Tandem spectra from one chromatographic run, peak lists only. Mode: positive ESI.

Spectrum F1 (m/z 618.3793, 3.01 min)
mz,intensity
88.112,576
161.129,61
263.120,78
519.256,55
531.258,223
531.278,56
573.319,433
618.378,999

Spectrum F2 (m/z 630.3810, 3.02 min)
mz,intensity
100.115,157
119.083,54
263.145,54
531.278,528
630.387,999

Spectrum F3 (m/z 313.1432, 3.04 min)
mz,intensity
91.053,421
91.059,158
149.025,999
205.083,61

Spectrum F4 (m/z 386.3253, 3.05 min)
mz,intensity
67.061,123
95.085,49
163.149,128
313.173,267
327.076,999
341.087,649
369.137,96

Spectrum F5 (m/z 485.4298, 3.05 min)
mz,intensity
100.115,148
323.224,999
324.232,643
425.209,76
485.430,245

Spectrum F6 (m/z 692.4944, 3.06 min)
mz,intensity
291.269,55
309.280,828
393.301,48
481.350,42
675.465,936
692.493,999

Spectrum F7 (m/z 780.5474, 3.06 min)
mz,intensity
309.285,86
720.457,210
763.520,338
780.553,999

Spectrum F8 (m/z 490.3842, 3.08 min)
mz,intensity
143.071,43
199.096,51
414.347,146
455.336,153
473.133,234
473.349,999
490.391,477

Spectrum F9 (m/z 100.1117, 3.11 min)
mz,intensity
55.059,999
59.055,84
83.088,737
100.114,999

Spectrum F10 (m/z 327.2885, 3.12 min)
mz,intensity
57.075,56
71.088,44
81.070,20
98.986,109
152.066,60
153.069,32
174.990,50
215.023,59
251.001,71
251.039,49
253.246,36
271.263,35
310.177,33
327.291,999

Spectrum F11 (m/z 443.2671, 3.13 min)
mz,intensity
309.210,596
323.224,999
341.233,100
383.246,156
383.269,80
383.289,53
443.263,472

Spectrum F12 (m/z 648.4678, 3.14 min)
mz,intensity
309.279,839
607.507,48
631.438,999
648.465,441

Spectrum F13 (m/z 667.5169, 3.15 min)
mz,intensity
309.209,230
323.229,190
327.221,17
383.236,14
383.249,30
607.498,160
667.515,999

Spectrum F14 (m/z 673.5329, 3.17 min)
mz,intensity
329.243,999
367.281,161
389.267,60
613.501,84
673.534,547

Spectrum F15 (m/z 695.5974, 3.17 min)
mz,intensity
350.306,56
351.308,999
580.540,74
695.595,238

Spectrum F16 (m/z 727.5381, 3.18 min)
mz,intensity
309.210,176
323.226,99
383.249,88
443.269,184
607.485,48
607.505,61
667.515,999
727.541,74

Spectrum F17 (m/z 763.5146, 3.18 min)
mz,intensity
309.213,273
383.253,123
401.249,42
401.263,28
419.231,57
653.516,161
690.478,18
727.538,179
727.560,57
745.529,57
763.507,999

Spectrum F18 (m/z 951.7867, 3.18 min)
mz,intensity
309.209,63
607.493,59
667.521,999
891.766,41
951.784,216

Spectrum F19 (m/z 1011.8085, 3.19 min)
mz,intensity
309.211,89
667.519,916
727.533,199
951.696,51
951.785,38
1011.814,999

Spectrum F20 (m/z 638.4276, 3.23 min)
mz,intensity
59.064,173
354.190,8
526.185,23
581.245,13
582.248,106
621.310,30
638.427,999

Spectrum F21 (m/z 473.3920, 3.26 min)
mz,intensity
59.062,325
88.113,486
88.124,137
112.993,98
353.231,505
411.198,849
413.240,141
413.262,999
473.390,435

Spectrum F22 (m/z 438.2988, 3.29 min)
mz,intensity
113.000,247
169.025,513
397.226,168
421.267,999
438.299,44

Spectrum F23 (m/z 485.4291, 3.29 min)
mz,intensity
59.064,73
100.116,999
384.254,746

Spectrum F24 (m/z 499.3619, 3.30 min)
mz,intensity
69.038,29
111.042,135
199.097,31
309.255,31
309.279,482
338.185,65
373.980,136
393.242,35
464.373,38
499.363,999

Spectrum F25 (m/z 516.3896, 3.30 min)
mz,intensity
111.046,52
199.102,48
309.287,160
499.364,999
516.391,189

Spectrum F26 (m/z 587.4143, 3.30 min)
mz,intensity
111.045,457
309.277,999
481.283,317
570.396,432

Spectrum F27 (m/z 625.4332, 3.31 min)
mz,intensity
166.092,70
505.228,366
565.258,904
625.427,272
625.439,999

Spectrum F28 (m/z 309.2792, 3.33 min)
mz,intensity
69.074,18
127.079,25
226.185,131
309.277,999

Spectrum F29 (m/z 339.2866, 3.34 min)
mz,intensity
98.976,141
130.934,17
158.999,149
159.037,57
212.140,44
219.012,22
256.959,60
339.287,999

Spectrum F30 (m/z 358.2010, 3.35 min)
mz,intensity
152.064,110
229.038,60
256.957,61
256.969,111
341.093,999
341.133,55
341.158,73
341.301,73

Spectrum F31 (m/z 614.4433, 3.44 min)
mz,intensity
119.082,247
119.090,308
189.158,78
299.072,391
326.973,204
489.063,999
554.256,399
554.284,266
569.371,719
569.393,719
579.347,272

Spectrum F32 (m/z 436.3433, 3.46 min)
mz,intensity
149.024,487
167.036,189
279.158,166
391.285,710
436.347,999

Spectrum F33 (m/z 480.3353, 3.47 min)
mz,intensity
88.118,33
229.923,35
280.196,29
281.201,29
301.170,51
450.305,103
451.299,140
480.333,999

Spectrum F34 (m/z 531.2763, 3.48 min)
mz,intensity
119.086,347
133.061,29
243.110,52
263.129,122
397.204,166
411.188,175
531.276,999

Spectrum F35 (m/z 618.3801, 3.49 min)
mz,intensity
88.113,167
618.381,999

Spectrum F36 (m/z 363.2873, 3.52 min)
mz,intensity
128.956,14
149.021,15
198.976,69
214.988,18
242.947,17
242.973,29
278.193,41
280.207,174
303.181,11
346.312,46
363.287,999

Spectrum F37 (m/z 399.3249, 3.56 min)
mz,intensity
57.075,42
59.064,86
101.094,131
175.014,69
199.073,463
256.964,152
256.978,90
299.161,758
338.967,999

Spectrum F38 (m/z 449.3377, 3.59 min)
mz,intensity
59.063,169
59.087,42
449.338,999

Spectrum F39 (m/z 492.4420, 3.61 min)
mz,intensity
102.129,316
165.093,65
251.048,128
307.110,177
350.226,48
363.172,496
369.012,72
383.020,62
411.117,63
419.239,402
429.371,68
475.187,97
475.297,563
492.439,999

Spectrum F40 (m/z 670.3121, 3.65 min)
mz,intensity
541.158,135
597.221,366
653.282,999
670.316,158

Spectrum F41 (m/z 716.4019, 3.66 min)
mz,intensity
407.151,51
671.351,108
675.267,999
716.403,544

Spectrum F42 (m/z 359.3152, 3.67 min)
mz,intensity
257.966,49
257.984,54
298.952,175
342.094,999

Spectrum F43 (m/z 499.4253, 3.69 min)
mz,intensity
59.060,90
59.071,45
69.073,24
439.280,122
482.340,64
499.431,999

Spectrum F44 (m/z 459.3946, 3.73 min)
mz,intensity
59.064,999
59.074,242
69.047,808
88.115,247
165.091,270
338.971,193
401.339,316
442.291,221

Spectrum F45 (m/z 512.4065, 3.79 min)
mz,intensity
88.111,44
177.094,62
317.327,72
323.326,42
327.203,95
379.364,271
413.346,71
421.370,232
425.309,48
449.362,197
467.372,138
477.353,95
495.359,168
512.404,999

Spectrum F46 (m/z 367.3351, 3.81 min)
mz,intensity
88.111,883
88.122,488
89.115,93
121.104,436
127.086,446
133.100,457
159.120,999
212.138,289
220.963,147
238.155,458
263.019,843
280.101,828
349.308,740

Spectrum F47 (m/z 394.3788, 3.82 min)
mz,intensity
59.065,297
88.113,114
127.095,205
149.027,999
150.019,325
150.030,362
151.028,606
168.042,79
169.041,207
195.119,85
289.976,52
311.145,374
311.170,53
377.194,59

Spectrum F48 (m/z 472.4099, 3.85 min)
mz,intensity
59.061,48
413.267,999
414.281,153
455.163,120

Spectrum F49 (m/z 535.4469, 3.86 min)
mz,intensity
59.062,43
165.089,162
205.117,77
363.172,62
369.018,72
398.048,386
427.356,767
428.093,45
440.123,322
440.140,90
445.366,999
475.299,123
535.451,174

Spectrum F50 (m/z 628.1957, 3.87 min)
mz,intensity
207.032,85
223.063,282
267.002,220
281.051,215
297.081,73
341.020,211
355.070,999
371.101,955
429.088,165
445.121,305
593.165,41
628.197,583

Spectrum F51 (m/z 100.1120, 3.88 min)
mz,intensity
53.040,47
55.058,945
58.069,85
59.063,140
83.087,771
100.114,999

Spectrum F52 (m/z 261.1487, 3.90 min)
mz,intensity
54.996,147
98.975,999
99.983,63
139.001,56
139.999,290
141.007,169
158.055,119
158.997,199
159.026,239
159.998,120
160.038,220
201.023,269
201.066,224

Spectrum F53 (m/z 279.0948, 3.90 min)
mz,intensity
98.976,747
149.023,415
158.011,47
158.996,314
159.032,354
183.033,50
201.046,637
205.087,64
219.019,149
219.052,66
219.088,165
279.093,999

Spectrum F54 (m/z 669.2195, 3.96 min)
mz,intensity
59.063,143
219.173,232
540.307,11
546.897,46
596.356,72
669.227,999

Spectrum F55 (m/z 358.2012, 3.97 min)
mz,intensity
91.055,65
135.090,53
152.059,126
229.027,51
256.967,136
341.096,999

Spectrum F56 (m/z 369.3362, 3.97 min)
mz,intensity
59.059,73
59.064,218
113.037,201
221.001,421
221.010,141
369.334,999

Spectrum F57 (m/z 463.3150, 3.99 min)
mz,intensity
257.038,18
341.016,62
342.023,69
402.979,67
430.099,169
445.386,24
446.117,439
463.316,999

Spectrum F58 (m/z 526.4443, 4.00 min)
mz,intensity
88.111,587
88.118,106
133.088,120
326.969,188
413.261,847
431.073,432
449.385,221
491.383,693
509.193,999
509.411,470
526.447,637

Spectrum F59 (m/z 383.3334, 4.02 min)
mz,intensity
59.064,999
112.925,518
127.053,412
127.089,687
130.935,558
167.149,473
174.920,645
190.989,337
279.015,407
282.144,614
304.955,213
323.226,657
338.986,673
366.189,466

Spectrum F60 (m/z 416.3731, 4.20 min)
mz,intensity
88.112,825
109.105,56
119.084,118
120.089,109
135.081,293
159.120,68
175.017,143
193.120,175
249.186,128
271.164,178
337.304,298
343.243,150
399.248,999
399.329,639

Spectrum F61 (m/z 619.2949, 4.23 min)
mz,intensity
83.048,22
117.009,26
249.030,14
361.154,47
417.226,18
563.218,28
589.279,202
601.448,22
619.294,999

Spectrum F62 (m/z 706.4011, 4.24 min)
mz,intensity
88.113,316
133.090,50
227.196,33
227.203,141
309.276,89
309.288,63
646.377,110
671.498,233
688.477,28
700.472,171
706.396,999

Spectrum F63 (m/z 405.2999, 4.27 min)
mz,intensity
71.088,106
149.023,576
196.923,39
222.882,183
238.920,151
241.017,65
256.979,67
261.151,45
279.188,117
293.173,96
360.948,80
405.296,999

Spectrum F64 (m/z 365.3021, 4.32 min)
mz,intensity
84.083,68
151.088,50
164.046,34
180.078,54
199.019,33
203.060,38
219.137,40
222.086,43
240.132,42
244.906,42
281.192,34
282.145,195
323.208,112
365.301,999

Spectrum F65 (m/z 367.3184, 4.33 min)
mz,intensity
88.113,48
89.119,40
175.016,57
201.045,45
244.940,67
263.013,65
265.899,17
266.145,35
279.090,54
280.091,139
280.171,18
288.950,73
325.173,58
367.318,999

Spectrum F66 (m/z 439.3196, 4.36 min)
mz,intensity
121.099,79
123.116,45
149.136,110
177.128,72
203.101,19
221.108,20
256.886,65
379.198,79
411.328,137
439.325,999

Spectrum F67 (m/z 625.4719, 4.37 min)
mz,intensity
59.064,123
608.301,999
625.466,563

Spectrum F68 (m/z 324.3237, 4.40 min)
mz,intensity
102.129,69
149.020,67
181.060,42
195.115,98
201.048,155
223.106,230
241.152,49
279.092,463
279.157,52
282.145,66
282.179,112
282.194,52
307.223,55
324.328,999

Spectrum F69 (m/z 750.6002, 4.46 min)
mz,intensity
413.269,999
750.610,108

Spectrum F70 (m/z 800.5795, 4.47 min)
mz,intensity
184.073,204
782.570,685
800.576,999

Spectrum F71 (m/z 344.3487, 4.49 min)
mz,intensity
98.986,94
152.064,52
174.992,74
215.025,49
251.001,63
327.007,204
327.077,999
327.201,67
344.351,302

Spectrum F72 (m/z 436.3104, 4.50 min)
mz,intensity
71.086,42
149.023,969
167.033,169
279.162,306
315.968,70
364.221,41
375.935,111
376.292,233
391.283,999
419.161,357
419.181,99
419.266,44
419.320,250

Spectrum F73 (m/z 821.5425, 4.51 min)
mz,intensity
184.076,50
219.173,191
350.172,399
384.161,72
512.265,42
568.310,44
568.336,454
786.498,999
786.539,81
804.527,222

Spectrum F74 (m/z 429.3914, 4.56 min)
mz,intensity
67.059,114
81.073,63
109.100,999
165.092,269
383.341,137
393.383,692
411.381,636
411.394,849

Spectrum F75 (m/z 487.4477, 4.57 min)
mz,intensity
69.050,192
173.130,607
427.264,715
469.360,999

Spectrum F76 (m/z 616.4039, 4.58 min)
mz,intensity
557.136,209
616.412,999

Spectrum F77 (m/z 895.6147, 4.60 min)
mz,intensity
227.200,116
275.142,13
309.277,70
503.304,17
622.296,19
622.334,38
643.272,29
643.285,49
835.300,55
878.358,11
878.372,61
887.092,23
887.125,46
895.611,999

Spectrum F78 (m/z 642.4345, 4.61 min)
mz,intensity
456.135,42
511.195,42
512.194,108
513.197,107
568.255,59
569.262,117
625.323,999

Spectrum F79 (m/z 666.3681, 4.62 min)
mz,intensity
509.185,119
565.247,77
621.311,999
666.370,981

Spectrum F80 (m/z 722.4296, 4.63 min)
mz,intensity
102.128,187
509.186,56
565.250,37
621.311,753
722.429,999

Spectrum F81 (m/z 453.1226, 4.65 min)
mz,intensity
159.078,49
223.054,310
241.062,101
397.056,103
453.125,999

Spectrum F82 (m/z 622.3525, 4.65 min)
mz,intensity
223.052,204
224.056,99
271.207,81
272.209,111
279.116,145
280.118,126
335.178,117
336.182,159
453.124,134
454.127,287
509.186,335
510.190,999
565.250,100
566.253,675

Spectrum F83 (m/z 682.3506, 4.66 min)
mz,intensity
454.129,40
509.186,91
510.189,216
565.252,52
566.253,164
621.311,130
622.316,999

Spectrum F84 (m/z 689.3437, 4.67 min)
mz,intensity
69.047,163
621.305,121
629.306,68
629.331,61
689.351,999

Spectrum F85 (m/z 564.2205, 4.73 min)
mz,intensity
197.077,86
259.094,69
313.053,466
391.100,272
409.115,49
469.148,999
564.221,206

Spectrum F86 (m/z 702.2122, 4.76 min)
mz,intensity
207.033,48
223.064,116
266.999,140
281.051,235
297.082,96
315.090,42
341.019,328
355.071,660
371.101,567
429.089,430
445.121,383
644.295,38
667.171,139
702.214,999

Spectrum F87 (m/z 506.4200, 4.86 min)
mz,intensity
88.113,999
137.059,85
151.077,94
177.094,89
208.144,94
292.202,140
319.240,93
334.247,205
404.363,252
417.372,141
418.375,695
428.359,139
445.368,126
446.373,623

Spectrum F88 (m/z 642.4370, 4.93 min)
mz,intensity
105.072,129
385.298,58
503.342,61
505.347,64
589.484,63
607.479,45
607.511,74
625.296,68
625.412,999
642.438,413

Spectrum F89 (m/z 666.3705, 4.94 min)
mz,intensity
509.190,135
565.240,125
621.312,801
666.366,999

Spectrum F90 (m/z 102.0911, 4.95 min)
mz,intensity
58.067,108
60.048,999
60.085,203
74.098,87
102.094,868

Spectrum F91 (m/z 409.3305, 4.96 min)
mz,intensity
57.075,40
149.025,999
150.030,334
151.071,306
165.093,152
167.035,172
177.088,71
191.108,49
244.965,111
279.153,89
280.169,119
293.214,61
392.277,282
392.294,611

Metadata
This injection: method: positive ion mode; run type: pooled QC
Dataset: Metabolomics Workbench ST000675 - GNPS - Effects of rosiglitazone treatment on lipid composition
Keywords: Metabolomics Workbench, ST000675, MS analysis
Repository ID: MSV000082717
